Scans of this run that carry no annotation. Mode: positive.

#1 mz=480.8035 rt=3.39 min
89.061 / 85
90.066 / 6
124.082 / 9
131.070 / 13
133.087 / 100
134.088 / 7
144.078 / 27
155.100 / 19
166.089 / 16
177.114 / 34
188.103 / 27
199.126 / 31
210.119 / 25
221.135 / 28
232.127 / 9
239.153 / 9
243.151 / 15
480.801 / 6

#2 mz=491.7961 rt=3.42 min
89.058 / 100
124.081 / 20
133.086 / 82
144.080 / 13
155.103 / 20
166.089 / 16
168.104 / 13
175.097 / 12
177.112 / 26
188.102 / 38
193.050 / 13
199.132 / 13
210.117 / 20
221.133 / 16
254.141 / 20
265.171 / 13
483.281 / 32
483.775 / 20

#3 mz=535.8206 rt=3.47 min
89.058 / 89
133.085 / 89
144.079 / 31
149.023 / 28
177.114 / 64
178.116 / 28
187.074 / 21
188.104 / 69
193.049 / 28
210.119 / 60
221.136 / 49
231.125 / 20
232.134 / 32
243.148 / 32
254.143 / 100
527.307 / 57
527.811 / 45
533.329 / 33

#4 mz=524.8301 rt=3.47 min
89.061 / 58
102.067 / 19
131.064 / 13
133.087 / 100
144.080 / 18
166.092 / 26
177.114 / 71
178.120 / 10
188.101 / 16
199.125 / 28
230.157 / 8
254.143 / 18
265.165 / 17
274.176 / 8
299.039 / 9
380.159 / 8
397.261 / 10
523.268 / 45

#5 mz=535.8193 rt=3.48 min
89.061 / 68
133.085 / 100
144.080 / 32
177.111 / 60
188.105 / 55
193.049 / 29
210.120 / 20
232.128 / 30
251.077 / 15
276.156 / 16
320.176 / 25
506.323 / 18
524.826 / 21
525.330 / 40
527.302 / 65
527.812 / 44
528.310 / 20
535.815 / 59

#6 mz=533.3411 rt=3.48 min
89.061 / 100
133.085 / 89
144.074 / 26
155.099 / 25
177.112 / 70
193.048 / 62
239.151 / 20
254.142 / 26
261.135 / 24
265.158 / 25
276.161 / 15
432.698 / 16
463.250 / 17
524.828 / 28
525.326 / 19
525.831 / 21
527.319 / 15
531.253 / 20

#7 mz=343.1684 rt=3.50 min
102.069 / 6
140.071 / 7
141.091 / 6
191.945 / 5
213.164 / 7
223.017 / 6
254.833 / 8
265.081 / 8
274.914 / 5
283.264 / 6
308.901 / 7
309.141 / 11
341.150 / 7
341.268 / 5
343.166 / 100

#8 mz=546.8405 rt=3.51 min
85.052 / 13
87.045 / 23
89.061 / 86
102.067 / 40
103.042 / 13
133.085 / 100
166.089 / 29
177.113 / 53
188.105 / 31
210.115 / 18
221.146 / 26
232.129 / 19
243.154 / 26
265.168 / 14
363.859 / 14
415.161 / 13
422.054 / 13
545.278 / 15

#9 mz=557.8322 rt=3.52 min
89.061 / 88
133.062 / 15
133.085 / 81
144.084 / 15
166.089 / 22
177.114 / 24
188.101 / 17
210.117 / 46
221.134 / 22
254.144 / 23
298.172 / 29
527.293 / 19
546.844 / 49
547.346 / 40
549.319 / 91
549.821 / 37
555.351 / 21
557.838 / 100

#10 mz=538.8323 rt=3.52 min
87.047 / 26
89.059 / 63
133.087 / 100
146.090 / 10
147.040 / 8
168.108 / 9
177.113 / 24
178.112 / 8
199.124 / 31
243.152 / 8
266.164 / 8
317.026 / 8
347.162 / 11
376.198 / 11
454.723 / 9
520.212 / 9
521.172 / 10
531.391 / 8

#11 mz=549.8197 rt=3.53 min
89.061 / 25
102.069 / 12
133.086 / 100
144.074 / 15
155.101 / 14
177.106 / 21
210.111 / 17
253.121 / 14
276.148 / 10
331.184 / 12
359.956 / 10
378.118 / 11
416.104 / 11
451.294 / 13
479.244 / 11
488.714 / 14
546.843 / 15
547.997 / 11

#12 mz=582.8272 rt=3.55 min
89.061 / 30
133.089 / 34
166.094 / 12
177.113 / 20
193.051 / 22
231.110 / 14
232.127 / 33
240.036 / 11
254.145 / 22
418.503 / 12
420.720 / 11
571.331 / 33
572.334 / 25
579.809 / 27
579.844 / 60
580.339 / 20
580.839 / 19
582.824 / 100

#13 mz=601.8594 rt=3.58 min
89.059 / 32
117.090 / 16
133.089 / 59
177.115 / 30
209.114 / 15
221.135 / 25
232.133 / 14
254.143 / 29
265.168 / 15
276.158 / 29
298.164 / 19
590.874 / 32
591.369 / 24
593.353 / 81
593.854 / 57
594.345 / 16
599.397 / 22
601.853 / 100

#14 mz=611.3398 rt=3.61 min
87.045 / 19
89.060 / 31
124.081 / 13
133.085 / 39
155.101 / 15
177.106 / 20
210.112 / 14
225.137 / 17
285.157 / 17
301.152 / 17
343.167 / 22
344.172 / 23
378.189 / 13
468.249 / 100
469.245 / 22
591.305 / 24
593.333 / 39
611.334 / 79

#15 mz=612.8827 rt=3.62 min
89.060 / 33
133.088 / 16
180.095 / 12
210.029 / 12
230.159 / 14
232.116 / 11
250.132 / 13
285.162 / 12
343.161 / 13
344.171 / 56
345.179 / 28
466.282 / 13
468.252 / 100
469.256 / 48
574.262 / 10
593.338 / 67
594.323 / 12
611.341 / 59

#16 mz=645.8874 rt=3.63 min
89.061 / 35
129.105 / 12
133.086 / 36
177.113 / 36
178.122 / 14
191.091 / 13
254.151 / 12
373.075 / 17
380.937 / 12
503.171 / 14
521.073 / 12
634.902 / 20
636.399 / 15
637.378 / 23
643.407 / 42
643.904 / 20
644.001 / 60
645.890 / 100

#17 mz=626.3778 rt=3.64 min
80.056 / 5
89.060 / 19
133.085 / 13
177.113 / 5
205.988 / 5
221.143 / 7
232.126 / 5
245.933 / 9
269.935 / 7
289.946 / 7
290.935 / 7
331.954 / 6
332.959 / 6
477.003 / 12
541.007 / 5
622.028 / 9
623.032 / 100
624.031 / 27

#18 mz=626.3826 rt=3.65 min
89.060 / 5
124.082 / 3
125.992 / 3
133.086 / 12
175.106 / 4
177.114 / 5
199.127 / 5
221.134 / 7
287.946 / 4
331.953 / 5
393.971 / 4
541.012 / 6
559.006 / 3
623.032 / 100
623.327 / 4
623.872 / 4
624.033 / 26
624.332 / 3

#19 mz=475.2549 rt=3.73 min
83.021 / 15
89.061 / 36
102.070 / 10
120.080 / 9
124.086 / 10
133.083 / 17
134.091 / 10
167.084 / 11
177.114 / 34
188.107 / 9
199.127 / 9
210.115 / 12
252.918 / 10
254.146 / 12
385.189 / 9
388.986 / 10
459.225 / 10
475.249 / 100

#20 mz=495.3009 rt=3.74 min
89.063 / 10
133.085 / 13
144.074 / 11
176.080 / 7
177.118 / 13
263.137 / 7
343.201 / 9
384.366 / 8
386.431 / 8
396.328 / 74
397.330 / 26
414.333 / 100
415.341 / 41
452.018 / 8
474.368 / 10
479.260 / 10
485.192 / 8
495.300 / 27

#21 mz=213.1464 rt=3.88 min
151.116 / 7
154.937 / 8
155.117 / 10
185.042 / 9
193.947 / 6
195.131 / 8
213.147 / 100

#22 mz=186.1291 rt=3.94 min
77.006 / 9
79.020 / 8
89.043 / 7
102.954 / 6
127.093 / 27
135.949 / 6
140.970 / 6
143.963 / 6
145.035 / 10
145.106 / 27
162.947 / 10
162.995 / 8
163.074 / 7
163.115 / 100
163.213 / 11
163.937 / 12
182.125 / 5
186.131 / 15

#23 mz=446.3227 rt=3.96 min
89.063 / 7
93.069 / 7
99.075 / 9
100.076 / 10
129.088 / 9
207.106 / 7
242.962 / 7
280.252 / 10
289.231 / 8
322.121 / 11
362.026 / 10
409.237 / 8
427.813 / 10
428.175 / 9
428.316 / 100
429.315 / 36
430.334 / 15
446.328 / 27

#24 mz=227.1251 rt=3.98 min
121.098 / 7
146.985 / 6
163.111 / 5
180.059 / 5
200.109 / 13
204.958 / 10
209.140 / 5
227.126 / 100

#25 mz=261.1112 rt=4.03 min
120.920 / 6
158.057 / 7
158.986 / 6
165.973 / 6
172.991 / 6
199.115 / 5
236.953 / 9
238.950 / 7
240.068 / 4
240.999 / 5
248.087 / 5
248.941 / 7
250.985 / 12
259.108 / 6
261.110 / 100

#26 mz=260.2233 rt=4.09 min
88.075 / 15
102.054 / 19
109.101 / 9
116.014 / 15
120.064 / 14
222.127 / 16
231.030 / 14
237.106 / 13
246.965 / 14
260.224 / 100

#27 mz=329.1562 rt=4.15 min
107.081 / 59
111.076 / 59
111.120 / 100
123.117 / 49
124.084 / 44
193.026 / 51
203.036 / 49
205.158 / 63
210.006 / 66
224.149 / 73
235.084 / 66
253.134 / 68
283.158 / 59
293.138 / 98
305.861 / 56
310.089 / 73
311.163 / 49
316.953 / 88

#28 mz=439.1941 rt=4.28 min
132.091 / 9
155.020 / 11
159.112 / 9
185.096 / 9
199.180 / 11
235.134 / 48
242.156 / 10
249.207 / 9
257.101 / 9
317.136 / 11
319.153 / 25
375.256 / 9
377.152 / 16
378.158 / 15
379.191 / 18
379.841 / 12
437.181 / 51
439.196 / 100

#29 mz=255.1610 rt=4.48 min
137.095 / 9
140.080 / 8
145.064 / 11
151.150 / 12
155.977 / 7
173.134 / 8
193.164 / 8
195.016 / 6
195.137 / 100
196.012 / 6
208.827 / 7
214.189 / 8

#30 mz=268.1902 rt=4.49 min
133.063 / 6
169.129 / 11
233.144 / 10
242.930 / 12
268.192 / 100

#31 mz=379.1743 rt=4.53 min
105.073 / 31
107.085 / 29
131.089 / 31
169.125 / 91
178.167 / 27
193.085 / 31
225.168 / 29
227.199 / 36
231.020 / 48
259.125 / 45
285.941 / 30
302.054 / 29
319.156 / 100
320.155 / 33
321.166 / 29
361.277 / 29
363.297 / 30
377.115 / 29

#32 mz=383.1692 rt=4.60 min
87.044 / 11
121.106 / 7
145.090 / 4
193.142 / 4
203.141 / 5
205.205 / 4
223.021 / 4
223.152 / 4
239.157 / 6
263.128 / 5
302.212 / 4
321.161 / 9
323.145 / 8
337.156 / 4
365.216 / 5
368.227 / 5
381.186 / 26
383.170 / 100

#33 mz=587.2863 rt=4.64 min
145.098 / 9
181.054 / 10
195.097 / 10
243.130 / 8
299.134 / 100
315.131 / 9
343.124 / 8
347.186 / 9
376.101 / 8
407.231 / 11
422.232 / 8
444.865 / 11
568.034 / 12
584.224 / 13
584.300 / 9
585.245 / 17
585.371 / 8
587.291 / 80

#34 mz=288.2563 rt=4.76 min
90.975 / 5
102.056 / 12
117.061 / 5
120.063 / 5
145.100 / 4
163.078 / 6
167.031 / 4
177.154 / 5
202.107 / 6
239.050 / 5
242.247 / 14
243.256 / 5
253.214 / 4
255.162 / 4
260.157 / 5
269.212 / 4
270.241 / 11
288.253 / 100

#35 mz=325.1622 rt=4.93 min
98.983 / 8
129.082 / 8
147.115 / 8
149.136 / 7
153.126 / 8
174.992 / 11
223.173 / 8
234.975 / 6
265.142 / 13
265.216 / 13
266.186 / 8
288.021 / 8
300.003 / 7
301.894 / 7
307.260 / 8
310.164 / 7
323.174 / 26
325.158 / 100

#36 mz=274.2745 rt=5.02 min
135.117 / 9
147.172 / 5
173.135 / 6
203.077 / 9
206.907 / 10
220.907 / 6
229.095 / 8
230.253 / 7
249.770 / 8
255.249 / 9
256.264 / 10
258.078 / 9
274.277 / 100

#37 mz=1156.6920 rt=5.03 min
184.169 / 16
212.164 / 60
327.166 / 20
338.209 / 24
339.162 / 17
425.237 / 43
443.245 / 24
488.276 / 31
538.326 / 47
601.358 / 24
669.378 / 17
669.418 / 46
670.421 / 33
858.501 / 18
859.484 / 25
945.518 / 32
946.531 / 16
1156.687 / 100

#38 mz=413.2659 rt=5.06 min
87.047 / 7
99.042 / 6
107.082 / 6
185.119 / 9
199.140 / 5
233.065 / 6
334.126 / 8
336.900 / 10
372.747 / 11
385.198 / 10
387.200 / 7
389.096 / 7
395.714 / 6
398.190 / 8
411.220 / 11
411.251 / 19
411.327 / 7
413.261 / 100

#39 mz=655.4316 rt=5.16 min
98.985 / 17
116.998 / 12
147.118 / 27
267.173 / 9
307.246 / 10
325.250 / 56
326.257 / 18
335.239 / 11
353.244 / 20
357.153 / 20
358.150 / 10
371.260 / 100
372.261 / 30
373.267 / 10
389.269 / 67
390.284 / 19
411.254 / 10
653.285 / 17

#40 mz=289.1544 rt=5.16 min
118.086 / 18
120.964 / 9
122.078 / 50
158.100 / 14
230.212 / 18
242.247 / 100
243.254 / 23
265.153 / 9
272.262 / 16
289.153 / 61

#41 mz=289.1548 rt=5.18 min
88.078 / 10
95.090 / 16
116.070 / 11
119.053 / 14
119.091 / 15
131.006 / 12
141.000 / 9
143.084 / 7
149.099 / 9
201.110 / 11
215.071 / 9
227.202 / 7
230.213 / 9
242.247 / 100
247.180 / 8
271.214 / 7
272.249 / 10
289.153 / 48

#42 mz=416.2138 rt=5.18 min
83.044 / 3
87.045 / 3
103.038 / 3
115.054 / 4
119.086 / 100
120.090 / 12
123.118 / 4
131.972 / 3
135.081 / 14
136.085 / 8
143.113 / 4
147.063 / 10
175.149 / 5
264.125 / 5
357.152 / 6
379.305 / 3
391.151 / 4
409.154 / 5

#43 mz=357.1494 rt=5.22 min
149.093 / 5
167.938 / 8
185.053 / 6
188.086 / 7
213.087 / 6
226.095 / 6
254.927 / 6
266.260 / 7
279.720 / 7
311.080 / 8
315.180 / 10
333.186 / 4
355.087 / 15
355.172 / 6
357.149 / 100

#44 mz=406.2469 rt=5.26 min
93.075 / 8
107.087 / 4
117.066 / 6
121.099 / 5
133.106 / 4
149.132 / 100
150.137 / 7
176.997 / 5
247.137 / 4
268.209 / 4
269.179 / 11
277.173 / 5
309.142 / 4
329.197 / 32
330.198 / 11
347.187 / 7
349.194 / 5
355.244 / 4

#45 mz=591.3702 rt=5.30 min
117.072 / 7
137.096 / 6
167.070 / 6
210.873 / 6
217.111 / 6
279.124 / 7
294.245 / 7
304.793 / 6
318.158 / 6
393.166 / 5
474.323 / 6
489.079 / 8
535.241 / 6
545.364 / 8
570.977 / 7
589.060 / 8
589.371 / 10
591.375 / 100

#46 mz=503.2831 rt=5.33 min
135.116 / 9
165.089 / 8
169.106 / 10
202.980 / 7
215.016 / 9
217.173 / 9
317.110 / 8
341.190 / 8
381.042 / 10
385.162 / 7
436.152 / 10
448.971 / 9
452.022 / 7
457.287 / 13
458.267 / 12
478.156 / 8
501.291 / 16
503.281 / 100

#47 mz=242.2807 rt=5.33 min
85.100 / 100
123.079 / 68
141.047 / 55
187.117 / 59
219.881 / 77

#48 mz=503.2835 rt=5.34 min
110.042 / 9
133.070 / 5
145.102 / 7
149.099 / 5
162.136 / 5
187.147 / 7
266.853 / 7
305.260 / 7
333.227 / 7
344.188 / 6
353.060 / 7
411.275 / 6
427.233 / 5
457.250 / 7
457.277 / 10
458.281 / 9
469.333 / 5
503.283 / 100

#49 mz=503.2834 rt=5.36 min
85.102 / 5
105.069 / 6
130.051 / 5
183.121 / 5
200.206 / 9
213.055 / 5
227.034 / 5
265.179 / 9
267.188 / 5
353.152 / 6
386.220 / 7
389.166 / 6
427.240 / 11
440.151 / 5
457.266 / 6
457.292 / 8
460.815 / 5
503.284 / 100

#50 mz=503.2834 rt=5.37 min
88.049 / 8
213.138 / 11
225.128 / 10
307.190 / 10
325.245 / 9
342.178 / 9
357.092 / 10
358.149 / 9
367.213 / 12
377.034 / 9
395.236 / 11
426.140 / 9
454.940 / 10
455.132 / 10
457.281 / 13
464.061 / 11
477.717 / 15
503.280 / 100

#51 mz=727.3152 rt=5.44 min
119.082 / 7
170.110 / 9
225.161 / 15
231.103 / 7
243.134 / 6
285.187 / 11
343.218 / 7
413.269 / 16
485.241 / 11
545.297 / 10
605.312 / 13
665.325 / 7
667.307 / 23
668.293 / 12
703.303 / 9
721.311 / 12
725.340 / 16
727.320 / 100

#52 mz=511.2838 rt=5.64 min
142.030 / 8
148.120 / 11
169.120 / 8
191.106 / 9
203.053 / 11
247.241 / 12
265.253 / 8
305.178 / 11
339.291 / 29
341.302 / 9
355.061 / 16
368.212 / 9
427.890 / 8
451.268 / 14
495.307 / 8
509.234 / 49
509.278 / 28
511.285 / 100

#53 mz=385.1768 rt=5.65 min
77.036 / 10
115.084 / 7
117.994 / 6
149.135 / 7
151.065 / 5
163.019 / 8
231.097 / 8
246.912 / 6
247.171 / 10
298.219 / 6
344.999 / 7
347.155 / 5
360.236 / 11
383.243 / 8
385.176 / 100

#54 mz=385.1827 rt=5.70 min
81.069 / 89
184.086 / 54
189.133 / 84
193.078 / 49
217.107 / 43
228.076 / 70
261.146 / 86
325.848 / 57
342.223 / 100
351.026 / 86
369.196 / 46
383.277 / 89

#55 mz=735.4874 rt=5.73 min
229.164 / 13
231.110 / 9
255.072 / 8
293.233 / 14
331.220 / 9
385.195 / 9
407.075 / 11
503.245 / 10
547.285 / 10
559.367 / 9
571.154 / 14
582.775 / 9
613.310 / 15
615.337 / 14
690.006 / 10
733.349 / 27
733.465 / 9
735.487 / 100

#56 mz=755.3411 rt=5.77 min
133.093 / 8
157.010 / 8
173.134 / 10
186.141 / 8
225.165 / 8
251.170 / 8
254.202 / 11
433.243 / 8
455.242 / 16
522.428 / 10
576.325 / 9
634.328 / 9
635.310 / 20
693.365 / 15
695.324 / 29
696.337 / 13
753.361 / 100
753.499 / 15

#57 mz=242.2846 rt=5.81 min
241.109 / 4
242.255 / 7
242.286 / 100

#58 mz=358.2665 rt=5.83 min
77.007 / 22
93.071 / 20
121.102 / 22
129.072 / 28
134.067 / 27
195.139 / 22
199.042 / 25
210.223 / 25
242.064 / 20
257.162 / 16
323.242 / 29
356.260 / 20
358.264 / 100

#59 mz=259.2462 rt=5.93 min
83.084 / 3
86.057 / 2
133.048 / 2
136.957 / 2
167.096 / 2
212.242 / 7
213.246 / 4
230.248 / 100
231.254 / 26
232.253 / 2
240.233 / 55
241.233 / 2
259.245 / 32

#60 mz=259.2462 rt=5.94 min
90.052 / 2
95.086 / 3
136.930 / 3
154.939 / 2
190.205 / 2
212.234 / 9
213.240 / 4
230.248 / 100
231.207 / 2
231.249 / 13
240.232 / 32
246.994 / 2
259.247 / 26

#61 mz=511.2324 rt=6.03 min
137.101 / 3
265.223 / 3
301.171 / 3
341.310 / 5
378.180 / 4
379.193 / 4
392.190 / 3
393.202 / 12
394.216 / 4
437.189 / 3
439.218 / 3
451.218 / 5
452.217 / 10
453.224 / 6
468.802 / 3
469.302 / 3
509.284 / 5
511.235 / 100

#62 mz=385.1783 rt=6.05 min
117.071 / 9
121.103 / 9
123.115 / 10
149.128 / 6
170.005 / 7
273.110 / 10
323.225 / 8
325.076 / 12
326.282 / 8
339.213 / 9
348.251 / 9
360.232 / 14
383.251 / 13
385.176 / 100

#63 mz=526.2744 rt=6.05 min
105.069 / 17
116.068 / 12
133.098 / 12
173.133 / 18
175.151 / 16
203.182 / 54
204.186 / 15
243.208 / 22
285.236 / 13
345.206 / 29
405.216 / 24
465.011 / 15
465.245 / 100
465.762 / 13
466.245 / 26
496.183 / 16
523.262 / 16
523.290 / 27

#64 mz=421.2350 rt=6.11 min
98.982 / 7
155.009 / 7
200.988 / 7
203.048 / 9
227.189 / 12
239.177 / 9
243.901 / 5
295.024 / 6
305.066 / 5
321.116 / 8
321.142 / 5
328.171 / 5
415.176 / 7
419.186 / 19
421.236 / 100

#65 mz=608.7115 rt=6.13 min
85.102 / 41
87.045 / 39
89.060 / 61
122.066 / 24
124.078 / 26
133.088 / 65
146.094 / 50
147.118 / 21
177.118 / 34
247.205 / 43
289.189 / 24
298.170 / 22
315.175 / 22
333.713 / 26
369.236 / 28
549.302 / 34
567.947 / 22
608.712 / 100

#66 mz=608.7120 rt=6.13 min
89.060 / 100
121.067 / 27
133.084 / 80
144.078 / 32
177.114 / 42
199.100 / 30
210.119 / 43
221.139 / 45
232.133 / 27
247.200 / 38
248.134 / 26
289.190 / 32
291.229 / 37
495.253 / 27
549.299 / 36
602.712 / 26
607.069 / 42
608.711 / 63

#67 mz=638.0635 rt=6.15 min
89.060 / 100
90.063 / 21
121.064 / 42
133.084 / 88
144.077 / 30
165.091 / 24
166.098 / 21
177.112 / 35
247.204 / 23
333.220 / 26
355.731 / 20
407.194 / 20
451.236 / 22
463.252 / 24
630.395 / 20
630.724 / 20
632.396 / 23
636.071 / 48

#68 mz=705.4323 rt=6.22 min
89.059 / 14
121.067 / 5
133.087 / 27
165.094 / 6
166.091 / 7
177.113 / 6
227.202 / 8
243.153 / 6
247.206 / 9
265.170 / 12
287.176 / 7
291.229 / 13
407.199 / 6
496.260 / 5
694.926 / 5
702.946 / 74
703.449 / 39
705.423 / 100

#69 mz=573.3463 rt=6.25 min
89.057 / 10
121.063 / 5
133.086 / 26
155.101 / 7
165.091 / 10
175.097 / 6
177.111 / 18
221.137 / 8
227.201 / 23
247.207 / 12
265.162 / 5
291.228 / 6
562.359 / 10
562.855 / 7
570.419 / 9
570.867 / 22
571.370 / 16
573.345 / 100

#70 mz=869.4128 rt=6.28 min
199.122 / 7
307.242 / 15
519.921 / 8
569.316 / 9
595.863 / 8
610.012 / 7
627.344 / 8
629.325 / 16
687.378 / 7
689.356 / 20
710.157 / 9
749.375 / 13
807.408 / 9
809.382 / 17
809.451 / 10
810.402 / 7
867.432 / 30
869.418 / 100

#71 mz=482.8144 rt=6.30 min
87.047 / 33
89.062 / 94
97.103 / 28
111.076 / 31
121.067 / 100
124.080 / 69
133.088 / 42
167.131 / 45
188.107 / 31
210.116 / 36
227.200 / 50
232.130 / 44
247.200 / 36
261.208 / 29
330.735 / 50
397.811 / 29
411.232 / 62
451.223 / 34

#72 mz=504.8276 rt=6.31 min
85.100 / 42
89.060 / 99
121.064 / 100
131.078 / 39
133.087 / 98
177.109 / 65
188.102 / 43
189.152 / 40
247.204 / 63
254.142 / 63
431.261 / 38
433.239 / 43
451.238 / 43
456.350 / 96
496.329 / 66
502.360 / 74
503.278 / 83
504.831 / 49

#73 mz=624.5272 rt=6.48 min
245.937 / 3
246.922 / 3
289.944 / 3
323.256 / 89
324.260 / 16
325.262 / 2
331.954 / 2
413.979 / 2
455.988 / 3
477.987 / 3
540.005 / 7
558.017 / 4
622.029 / 100

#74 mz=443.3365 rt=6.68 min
104.964 / 4
107.088 / 6
121.102 / 4
165.113 / 4
180.101 / 4
181.159 / 6
203.143 / 5
203.179 / 4
253.158 / 5
266.183 / 5
279.288 / 4
289.690 / 5
293.113 / 4
355.224 / 4
374.225 / 4
441.260 / 5
441.320 / 22
443.336 / 100

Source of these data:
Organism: Homo sapiens
MS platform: maXis impact HD
Preparation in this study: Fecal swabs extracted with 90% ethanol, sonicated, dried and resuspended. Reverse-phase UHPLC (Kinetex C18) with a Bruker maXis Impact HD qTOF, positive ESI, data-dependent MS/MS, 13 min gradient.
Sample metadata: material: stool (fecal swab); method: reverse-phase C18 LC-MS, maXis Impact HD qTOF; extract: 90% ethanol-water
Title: American Gut Phase 1 - Metabolomics
